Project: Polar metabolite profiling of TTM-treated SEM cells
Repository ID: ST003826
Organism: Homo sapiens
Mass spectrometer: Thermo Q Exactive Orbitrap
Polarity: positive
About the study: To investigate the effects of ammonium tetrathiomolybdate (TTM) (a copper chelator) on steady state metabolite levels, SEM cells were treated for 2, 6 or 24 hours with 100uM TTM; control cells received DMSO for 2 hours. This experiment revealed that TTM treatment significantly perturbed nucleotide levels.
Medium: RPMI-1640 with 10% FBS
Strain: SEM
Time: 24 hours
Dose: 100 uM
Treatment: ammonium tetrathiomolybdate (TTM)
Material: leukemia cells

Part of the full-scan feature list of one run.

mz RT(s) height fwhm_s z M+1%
237.197 53 3.1e6 89 - -
838.561 81 1.3e6 13 1 68
596.574 81 1.2e6 9 1 40
790.562 82 3.3e6 15 1 42
904.592 82 3.2e6 16 1 55
906.606 82 1.6e6 16 1 54
627.535 82 1.6e6 14 1 50
836.546 82 1.2e6 15 1 66
788.545 82 1.0e6 12 1 44
520.510 83 1.8e6 16 1 41
84.507 83 1.1e6 6 - -
722.512 83 9.6e5 20 1 51
695.359 83 9.4e5 14 1 45
538.521 84 4.3e6 15 1 47
754.573 84 1.4e6 36 1 49
776.556 84 1.4e6 23 - -
748.527 84 1.1e6 17 1 55
700.573 84 9.8e5 10 - -
760.586 85 6.4e7 25 1 45
786.602 85 5.7e7 22 1 47
788.616 85 3.1e7 26 1 44
732.555 85 2.4e7 22 1 44
758.570 85 2.4e7 18 1 48
808.586 85 1.4e7 16 1 49
810.602 85 1.4e7 17 1 49
784.586 85 1.0e7 18 1 49
782.570 85 7.9e6 16 1 54
746.607 85 7.3e6 26 - -
812.616 85 6.9e6 20 1 49
806.571 85 6.1e6 15 1 55
834.602 85 5.8e6 16 1 53
832.587 85 5.8e6 15 1 56
746.571 85 5.3e6 26 1 47
752.559 85 4.3e6 29 - -
814.633 85 4.1e6 26 1 53
744.555 85 3.9e6 25 1 49
794.606 85 3.7e6 18 1 52
768.554 85 3.4e6 28 1 48
768.591 85 3.4e6 21 1 50
796.622 85 3.2e6 23 1 58
730.540 85 3.2e6 17 1 46
772.585 85 3.2e6 18 1 48
836.616 85 3.2e6 16 1 46
772.622 85 3.1e6 26 1 47
780.555 85 2.8e6 16 1 49
774.601 85 2.8e6 24 1 53
724.529 85 2.6e6 24 1 53
750.543 85 2.6e6 23 1 47
766.575 85 2.6e6 17 1 44
766.538 85 2.3e6 18 1 43
756.554 85 2.2e6 15 1 51
84.509 85 2.2e6 15 - -
770.606 85 2.1e6 21 1 45
792.591 85 2.0e6 17 1 63
87.400 85 2.0e6 9 - -
770.568 85 1.6e6 26 1 48
838.632 85 1.5e6 18 1 56
84.508 85 1.5e6 20 - -
87.398 85 1.4e6 9 - -
718.539 85 1.4e6 26 - -
778.575 85 1.2e6 26 1 43
820.621 85 1.1e6 17 1 66
792.556 85 1.0e6 24 1 65
84.621 85 9.9e5 22 - -
856.585 85 9.2e5 12 1 47
718.575 86 5.5e6 25 1 46
706.539 86 2.3e6 21 - -
184.074 86 1.0e6 26 - -
704.526 86 9.5e5 16 - -
745.595 89 1.7e6 24 - -
399.251 89 1.1e6 28 - -
862.628 90 1.5e6 26 1 56
798.600 90 9.7e5 17 1 53
703.576 92 1.5e7 25 1 43
393.287 92 1.4e7 21 1 24
434.313 92 9.8e6 21 1 23
376.260 92 6.8e6 21 1 21
421.318 92 4.5e6 16 1 24
442.038 92 4.3e6 10 1 17
744.592 92 3.8e6 26 - -
747.611 92 3.6e6 26 1 24
790.624 92 3.5e6 28 1 20
774.638 92 2.7e6 33 1 48
753.563 92 2.1e6 29 - -
87.400 92 1.8e6 16 - -
483.065 92 1.8e6 31 1 24
716.560 92 1.8e6 21 - -
701.558 92 1.6e6 22 1 31
800.617 92 1.3e6 26 1 48
813.684 92 1.2e6 32 1 50
844.654 92 1.2e6 29 1 53
707.543 92 9.9e5 18 - -
474.011 93 3.5e6 20 1 21
818.640 93 1.3e6 28 - -
541.119 93 1.0e6 30 1 27
149.060 94 1.3e7 22 1 11
315.123 94 3.5e6 22 1 19
332.150 94 2.4e6 21 1 20
163.076 94 1.7e6 29 1 12
360.181 97 2.9e6 23 - -
251.165 97 2.9e6 23 1 20
269.175 97 2.1e6 20 - -
311.186 97 1.5e6 15 1 19
84.509 101 1.1e6 15 - -
524.373 101 9.4e5 28 - -
280.137 103 1.7e6 60 1 18
264.079 103 1.2e6 29 - -
393.160 105 1.6e6 27 1 22
335.107 106 2.6e6 24 1 18
380.165 106 2.2e6 27 1 23
160.043 106 2.0e6 24 1 9
251.186 106 1.5e6 36 1 13
176.071 106 1.1e6 25 - -
74.097 122 2.4e6 12 - -
226.181 123 1.3e6 29 - -
459.069 126 2.2e6 15 1 21
517.123 127 1.3e6 15 1 30
360.363 131 5.3e6 66 1 29
239.149 136 2.2e6 17 1 11
192.160 137 5.5e6 14 1 9
153.103 140 1.5e6 16 1 11
195.123 143 4.9e6 19 1 9
167.082 149 1.2e7 16 1 9
198.077 151 1.9e6 21 1 10
125.071 152 6.2e6 41 1 6
140.035 152 1.2e6 14 - -
332.332 156 2.3e7 68 1 24
151.097 156 1.9e6 15 1 7
138.055 161 1.3e6 16 1 8
221.056 162 3.5e6 15 1 11
212.056 162 1.8e6 15 1 12
169.098 163 1.0e7 17 1 9
187.061 163 2.4e6 25 1 7
111.056 163 9.6e5 13 - -
109.076 166 1.6e6 22 - -
155.082 169 1.2e8 14 1 8
137.071 169 1.2e7 16 1 7
305.304 169 3.2e6 57 1 11
184.061 169 1.9e6 17 1 8
475.075 169 1.5e6 15 1 22
417.022 169 1.4e6 16 1 22
178.098 169 1.1e6 19 1 11
108.068 169 1.0e6 14 - -
209.093 169 9.3e5 21 1 10
79.021 170 9.1e6 15 1 2
83.061 170 8.7e6 15 1 5
324.065 170 1.2e6 15 1 13
179.082 172 1.1e6 19 - -
304.300 173 1.3e7 55 - -
199.108 174 3.1e6 16 1 10
111.092 174 1.9e6 133 - -
140.071 174 1.3e6 22 - -
202.181 174 9.3e5 54 1 14
187.108 176 1.2e6 25 - -
141.066 180 7.1e6 18 1 7
123.056 181 1.9e6 23 - -
97.076 182 9.8e5 14 - -
126.055 184 6.4e6 26 1 7
477.952 185 3.9e6 40 1 16
113.071 186 3.0e7 12 - -
461.360 187 1.0e6 190 - -
243.113 188 2.9e6 13 1 9
201.088 188 2.0e6 21 - -
185.083 192 2.0e6 10 - -
139.087 193 7.0e6 9 1 9
121.076 193 6.6e6 18 1 9
208.109 193 1.1e6 17 - -
149.071 194 9.4e6 22 1 10
193.078 194 2.7e6 14 1 13
186.090 194 2.6e6 26 1 6
343.131 194 1.5e6 14 1 16
185.093 195 3.8e8 26 1 9
127.087 195 5.4e6 14 - -
487.006 195 1.5e6 25 - -
167.082 196 2.5e7 28 1 8
289.066 196 1.2e6 21 - -
211.089 196 1.1e6 25 - -
139.087 197 5.7e6 14 - -
83.061 197 3.4e6 5 - -
878.880 197 3.2e6 18 - -
185.086 197 2.5e6 20 - -
221.093 197 2.2e6 18 1 15
207.074 197 1.9e6 15 1 7
239.103 197 1.8e6 30 1 17
377.163 197 1.6e6 14 1 21
120.069 197 1.5e6 18 - -
114.075 199 8.4e6 5 1 3
232.155 201 1.8e6 18 - -
113.067 201 1.1e6 6 - -
88.076 201 1.0e6 19 - -
83.061 202 3.3e6 21 - -
257.114 202 1.5e6 24 - -
113.071 203 2.1e8 14 - -
95.061 203 7.2e6 10 1 4
873.924 203 4.5e6 18 - -
99.056 203 3.6e6 3 - -
212.056 203 1.6e6 25 - -
875.921 203 1.4e6 19 1 34
127.087 204 1.5e7 17 1 7
170.082 204 2.5e6 34 1 14
382.071 204 1.6e6 39 1 23
114.068 204 1.6e6 14 - -
879.883 204 1.2e6 17 - -
880.877 204 1.1e6 17 1 40
450.935 205 1.8e7 21 1 17
466.909 205 6.5e6 24 1 23
474.011 205 6.0e6 24 1 17
874.927 207 1.5e6 18 - -
452.929 209 2.2e6 22 1 19
81.045 209 1.8e6 15 - -
445.979 210 1.7e8 34 1 17
99.056 210 1.6e7 13 1 5
168.066 210 2.1e6 30 1 12
228.087 210 1.4e6 45 - -
197.056 210 9.6e5 15 - -
217.071 211 1.1e6 51 - -
143.082 212 1.8e7 16 - -
445.947 212 1.2e6 39 - -
758.571 212 1.1e6 30 1 43
171.077 213 4.1e7 15 1 8
410.942 213 2.9e6 32 1 19
162.077 213 2.9e6 16 1 9
445.954 216 1.1e6 24 - -
153.066 217 2.6e6 24 1 7
335.107 217 1.7e6 44 1 21
268.105 223 9.4e5 18 - -
99.056 224 2.8e6 8 - -
137.071 227 3.4e6 24 - -
127.087 227 3.2e6 10 - -
139.087 227 2.9e6 15 - -
491.985 228 1.1e6 103 - -
156.066 232 4.6e6 38 1 9
257.077 232 1.7e6 48 - -
157.098 233 1.0e7 18 1 8
138.055 233 3.4e6 16 1 9
185.085 233 1.0e6 16 - -
174.077 236 4.8e6 21 - -
127.087 236 3.2e6 17 - -
143.075 238 1.2e6 10 - -
139.051 240 1.2e6 24 - -
144.085 241 1.5e7 17 1 2
215.103 241 1.3e7 29 1 10
107.061 241 2.6e6 8 1 8
95.061 241 1.5e6 10 - -
143.082 242 2.2e8 17 1 0
125.071 242 1.2e7 24 1 6
99.056 242 2.7e6 8 - -
107.061 244 2.4e6 9 - -
200.092 246 9.8e5 22 - -
287.124 248 1.9e6 34 1 17
251.103 250 2.0e6 22 1 13
173.093 251 6.6e6 17 1 8
186.077 256 9.5e6 17 1 8
117.085 256 2.8e6 14 1 4
114.067 256 1.5e6 10 - -
129.066 258 1.8e7 15 1 5
111.056 258 4.5e6 13 - -
157.061 262 1.4e6 28 - -
162.077 263 2.2e6 22 1 8
122.097 264 1.4e6 9 - -
129.105 265 2.5e6 6 - -
245.114 266 1.8e6 90 - -
220.118 266 1.6e6 47 - -
201.088 267 8.0e7 41 1 9
812.980 270 1.7e6 62 1 42
165.066 271 3.8e6 20 1 9
186.088 271 9.9e5 16 - -
187.108 272 1.8e6 29 1 10
269.114 273 2.5e6 49 1 15
166.087 276 4.9e6 24 1 11
176.114 277 1.6e7 37 - -
175.111 277 1.1e6 23 - -
129.105 279 7.9e6 14 - -
120.081 279 3.3e6 26 - -
111.056 282 3.4e6 8 - -
129.105 284 6.2e6 24 - -
113.071 284 5.3e6 7 - -
809.980 285 2.4e7 62 1 35
416.002 285 1.2e7 60 - -
111.056 287 3.5e6 5 - -
183.077 288 9.5e6 24 1 9
378.970 288 2.0e6 61 1 17
414.007 290 1.5e8 61 1 17
417.005 290 1.9e6 64 1 13
353.117 295 4.1e6 8 1 17
256.093 295 2.6e6 43 1 12
243.098 295 1.6e6 15 - -
244.082 295 1.0e6 48 - -
227.103 296 6.3e6 8 1 12
197.093 296 2.9e6 10 1 9
141.066 296 2.3e6 7 - -
398.978 296 1.5e6 9 - -
184.061 296 1.3e6 11 1 16
294.155 297 5.0e6 10 1 12
258.098 297 1.6e6 11 1 12
275.077 297 1.5e6 10 - -
241.082 297 1.4e6 10 - -
127.051 297 1.2e6 11 - -
198.077 297 1.1e6 46 1 10
173.084 297 1.1e6 9 - -
276.145 299 2.5e6 10 1 11
144.983 299 1.6e6 29 - -
274.093 299 1.4e6 15 1 17
173.099 299 1.3e6 16 - -
173.093 301 1.8e8 17 1 8
155.082 301 1.3e7 36 - -
137.071 301 4.1e6 37 1 9
174.090 301 1.2e6 17 - -
214.072 302 2.0e6 44 1 11
113.071 303 1.9e7 52 1 6
104.071 303 3.0e6 7 - -
188.092 303 1.6e6 30 - -
127.087 304 1.8e6 55 1 9
134.082 304 1.7e6 21 - -
130.050 304 1.1e6 25 - -
129.066 305 1.3e7 21 1 5
230.067 305 1.6e6 21 - -
111.056 307 2.6e7 13 1 7
86.097 307 4.1e6 6 - -
112.040 307 1.8e6 29 - -
156.085 310 1.1e6 40 - -
175.072 310 1.0e6 22 - -
139.120 311 2.2e7 17 - -
132.102 311 1.9e7 15 1 7
86.097 311 5.3e6 13 - -
230.114 311 2.5e6 21 - -
215.056 311 2.1e6 23 1 11
130.159 311 1.7e6 32 1 9
138.116 311 9.6e5 20 - -
83.061 312 2.6e6 141 - -
99.056 312 1.2e6 37 - -
159.077 315 4.6e7 17 1 7
445.979 316 1.6e7 56 1 16
171.077 316 9.9e6 46 1 8
141.066 316 4.8e6 21 1 8
206.103 316 3.5e6 25 1 10
158.118 316 1.2e6 44 - -
477.952 317 9.7e5 30 - -
204.124 319 8.3e6 20 1 10
216.087 319 2.5e6 45 - -
225.088 319 1.6e6 21 1 12
86.060 320 2.7e6 30 - -
186.077 324 9.4e6 23 1 8
450.935 324 2.8e6 29 1 16
232.082 324 2.3e6 37 1 9
168.066 324 2.0e6 24 - -
250.093 324 1.6e6 21 1 15
176.092 324 1.4e6 24 - -
284.077 324 1.3e6 23 - -
466.909 324 1.0e6 22 - -
239.140 324 1.0e6 79 - -
234.098 324 9.5e5 61 - -
257.114 325 1.4e6 56 1 13
157.098 326 1.6e6 51 - -
217.119 327 1.9e6 20 - -
106.087 331 1.5e6 16 - -
192.087 332 1.9e7 33 - -
125.071 332 2.3e6 130 1 8
132.102 335 1.7e7 28 - -
86.097 335 5.5e6 13 1 6
187.072 335 2.6e6 41 - -
193.091 335 1.5e6 33 - -
92.111 336 4.4e6 21 - -
418.962 336 3.0e6 94 - -
118.087 338 4.0e7 17 1 6
102.055 339 1.7e7 7 - -
231.098 339 1.4e7 23 1 11
217.083 339 3.4e6 18 1 8
102.055 345 3.0e7 6 - -
157.061 349 1.1e6 33 - -
299.124 350 3.1e6 22 1 13
317.135 350 1.5e6 23 - -
516.040 350 1.3e6 47 - -
90.066 351 1.2e6 16 - -
133.072 353 7.6e6 16 1 3
90.055 353 1.8e6 36 - -
275.124 354 3.4e6 33 1 13
155.054 354 1.1e6 20 - -
209.093 356 1.2e6 20 1 13
156.073 357 7.7e6 21 - -
138.049 357 2.7e6 20 - -
138.077 357 1.6e6 39 - -
188.071 357 1.5e6 22 1 12
221.114 358 3.3e6 35 1 11
150.059 358 1.3e6 20 - -
200.104 358 1.2e6 33 - -
247.110 358 9.2e5 33 - -
548.012 359 3.6e6 26 1 21
205.098 359 1.3e6 21 - -
121.069 362 3.0e6 29 - -
203.103 363 1.0e8 17 1 9
102.055 363 7.9e7 9 1 0
461.360 363 1.1e6 179 - -
84.045 364 2.1e6 45 1 6
120.066 365 6.4e7 47 - -
103.059 366 3.7e6 37 - -
119.082 366 3.0e6 39 - -
72.045 366 1.6e6 47 - -
74.060 366 1.1e6 38 - -
102.055 368 8.3e7 22 1 0
